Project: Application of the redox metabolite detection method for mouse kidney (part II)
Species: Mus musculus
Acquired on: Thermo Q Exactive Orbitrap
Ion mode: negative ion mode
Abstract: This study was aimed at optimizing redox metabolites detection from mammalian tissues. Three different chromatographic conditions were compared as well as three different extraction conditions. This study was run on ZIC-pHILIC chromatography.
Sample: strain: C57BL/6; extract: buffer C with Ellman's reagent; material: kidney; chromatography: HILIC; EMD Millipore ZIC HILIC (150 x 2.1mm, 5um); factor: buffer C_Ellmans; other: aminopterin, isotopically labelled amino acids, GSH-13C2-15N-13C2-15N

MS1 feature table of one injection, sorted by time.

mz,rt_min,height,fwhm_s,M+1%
383.101,8.70,2.0e5,9,-
217.029,8.70,2.0e5,16,-
283.030,8.70,1.7e5,18,-
191.067,8.70,1.2e5,18,-
381.032,8.70,1.1e5,13,-
153.017,8.70,1.1e5,13,-
375.079,8.70,1.1e5,10,-
294.993,8.70,1.0e5,50,-
299.025,8.70,1.0e5,6,-
245.012,8.70,9.4e4,9,-
242.052,8.70,9.4e4,6,-
354.093,8.70,9.2e4,9,-
254.698,8.70,9.0e4,3,-
94.993,8.70,9.0e4,30,-
231.062,8.70,8.5e4,13,-
382.105,8.70,7.5e4,6,-
235.121,8.70,7.3e4,4,-
87.009,8.73,8.7e5,36,-
367.106,8.73,2.9e5,12,-
193.072,8.73,1.6e5,13,-
184.991,8.73,1.6e5,15,-
269.014,8.73,1.4e5,12,-
182.010,8.73,1.0e5,9,-
127.999,8.73,8.8e4,34,-
217.083,8.73,8.5e4,13,-
74.025,8.73,7.7e4,16,-
353.090,8.75,5.3e5,9,-
298.114,8.75,2.6e5,12,-
320.063,8.75,1.1e5,31,-
179.056,8.75,9.3e5,31,-
220.179,8.75,6.0e5,260,-
219.070,8.75,5.1e5,15,-
143.035,8.75,3.8e5,28,-
401.058,8.75,3.0e5,17,19
353.054,8.75,2.8e5,9,-
666.124,8.75,2.1e5,11,33
148.033,8.75,1.9e5,33,-
472.064,8.75,1.5e5,9,-
339.074,8.75,1.4e5,8,33
352.094,8.75,1.4e5,7,-
325.185,8.75,1.3e5,9,-
346.090,8.75,1.3e5,7,-
311.062,8.75,1.3e5,12,-
194.991,8.75,1.1e5,28,-
332.558,8.75,8.7e4,7,-
333.046,8.75,7.9e4,7,-
229.976,8.75,7.5e4,9,-
334.126,8.75,7.2e4,7,-
114.028,8.75,7.2e4,12,-
353.993,8.78,8.4e5,16,20
363.074,8.78,6.8e5,9,14
161.046,8.78,5.2e5,22,-
379.069,8.78,5.1e5,10,17
163.073,8.78,2.7e5,12,-
263.002,8.78,2.6e5,13,-
610.610,8.78,2.6e5,9,17
686.104,8.78,2.3e5,8,31
321.047,8.78,2.3e5,12,27
406.737,8.78,1.9e5,7,53
458.903,8.78,1.7e5,19,20
157.087,8.78,1.6e5,46,-
288.120,8.78,1.6e5,6,-
316.017,8.78,1.3e5,7,-
333.077,8.78,1.3e5,10,-
229.083,8.78,1.3e5,9,-
369.085,8.78,1.2e5,7,-
378.073,8.78,1.2e5,10,-
366.068,8.78,1.1e5,7,-
154.999,8.78,1.0e5,7,-
615.183,8.78,8.9e4,7,-
337.999,8.78,8.5e4,7,-
192.023,8.80,8.6e5,21,-
365.052,8.80,3.9e5,10,18
83.014,8.80,3.5e5,31,-
310.126,8.80,3.0e5,12,5
362.078,8.80,2.2e5,6,-
152.044,8.80,1.9e5,10,-
73.793,8.80,1.2e5,10,-
149.097,8.80,1.0e5,9,-
283.114,8.80,1.0e5,4,-
319.079,8.80,9.6e4,19,-
347.043,8.80,8.8e4,4,-
319.048,8.80,8.2e4,4,-
231.099,8.80,8.2e4,4,-
278.002,8.80,8.2e4,4,-
310.724,8.80,7.8e4,7,-
349.059,8.82,8.5e5,7,15
112.988,8.83,6.8e5,30,-
88.988,8.83,2.0e5,21,-
253.217,8.83,1.2e5,50,-
263.071,8.83,9.3e4,6,-
250.145,8.83,8.9e4,16,-
309.046,8.83,8.4e4,6,-
290.990,8.83,7.2e4,3,-
411.166,8.85,1.2e5,7,-
339.057,8.85,5.5e5,13,-
278.998,8.85,3.6e5,10,-
328.077,8.85,2.8e5,13,-
389.034,8.85,1.7e5,4,-
265.148,8.85,1.3e5,4,-
588.175,8.85,9.4e4,7,-
447.139,8.85,9.2e4,15,-
223.028,8.85,9.1e4,4,-
224.083,8.85,8.9e4,13,-
342.133,8.85,8.5e4,6,-
390.049,8.85,8.5e4,7,-
395.036,8.85,8.0e4,4,-
233.155,8.87,2.5e5,208,-
73.029,8.87,5.0e5,43,-
227.993,8.87,3.7e5,13,-
373.027,8.87,1.6e5,4,-
292.072,8.87,1.3e5,4,-
335.065,8.87,1.2e5,4,-
227.052,8.87,1.1e5,4,-
304.079,8.87,1.1e5,10,-
356.112,8.87,1.0e5,4,-
317.112,8.87,8.3e4,4,-
76.970,8.90,5.7e5,40,-
175.086,8.90,5.5e5,4,-
431.120,8.90,4.9e5,14,-
201.021,8.90,4.0e5,9,-
102.020,8.90,3.4e5,22,-
436.159,8.90,3.2e5,10,-
386.123,8.90,3.0e5,7,-
229.988,8.90,2.8e5,4,-
690.239,8.90,1.7e5,4,-
259.007,8.90,1.6e5,4,-
366.040,8.90,1.5e5,4,-
91.022,8.92,9.6e5,121,-
95.980,8.92,5.7e5,28,-
192.988,8.92,4.8e5,9,-
261.149,8.92,4.5e5,8,-
181.027,8.92,4.3e5,7,-
328.117,8.92,4.1e5,11,-
78.959,8.92,3.8e5,12,-
300.085,8.92,2.7e5,4,-
435.136,8.92,2.7e5,4,-
152.996,8.95,5.4e5,9,-
125.001,8.95,4.7e5,10,-
230.020,8.95,4.5e5,4,-
228.081,8.95,4.4e5,12,-
318.115,8.95,3.8e5,9,-
86.001,8.95,2.9e5,6,-
265.020,8.95,2.5e5,4,-
316.117,8.95,2.2e5,10,-
317.113,8.95,2.0e5,4,-
575.200,8.97,9.8e4,12,-
318.080,8.97,9.3e4,10,-
607.153,8.97,7.4e4,14,-
253.002,8.97,3.8e5,4,-
233.155,8.97,2.9e5,4,-
349.042,8.97,2.8e5,14,-
448.123,8.97,2.3e5,11,-
318.077,8.99,1.5e5,17,-
442.125,8.99,9.6e4,12,-
638.216,8.99,8.5e4,10,-
688.215,8.99,7.4e4,9,-
630.144,9.00,4.6e5,7,-
302.101,9.00,3.9e5,4,-
242.080,9.02,8.3e5,12,-
241.072,9.02,7.0e5,12,-
374.042,9.02,7.0e5,19,-
361.047,9.02,6.7e5,4,-
689.234,9.02,5.3e5,11,-
316.035,9.02,4.0e5,4,-
604.162,9.02,3.8e5,4,-
538.083,9.02,3.3e5,4,-
323.024,9.02,2.9e5,6,-
365.036,9.04,7.5e5,28,-
383.116,9.04,8.7e4,14,-
865.268,9.04,9.4e5,6,-
79.957,9.04,6.0e5,10,-
513.199,9.04,4.2e5,4,-
386.066,9.04,3.6e5,4,-
694.126,9.06,1.3e5,10,-
521.080,9.06,1.0e5,10,-
302.136,9.07,7.1e5,7,-
682.161,9.07,4.9e5,9,-
389.014,9.07,3.7e5,4,-
383.105,9.07,3.7e5,12,-
354.064,9.07,3.5e5,19,-
288.918,9.07,2.9e5,4,-
506.125,9.09,8.0e5,10,7
233.155,9.09,4.5e5,4,-
227.202,9.09,4.5e5,4,-
631.142,9.09,3.6e5,10,-
230.020,9.09,3.2e5,4,-
353.096,9.11,1.1e5,16,-
683.164,9.11,7.4e4,13,47
493.054,9.12,5.0e5,4,-
339.057,9.12,3.8e5,4,-
544.069,9.12,3.7e5,10,-
251.018,9.14,6.4e5,15,-
524.092,9.14,9.3e5,12,-
404.113,9.14,5.0e5,4,-
596.086,9.16,1.7e5,12,-
425.054,9.16,7.2e4,15,-
514.018,9.16,7.1e4,13,-
316.991,9.16,7.3e5,4,-
361.047,9.16,6.1e5,9,-
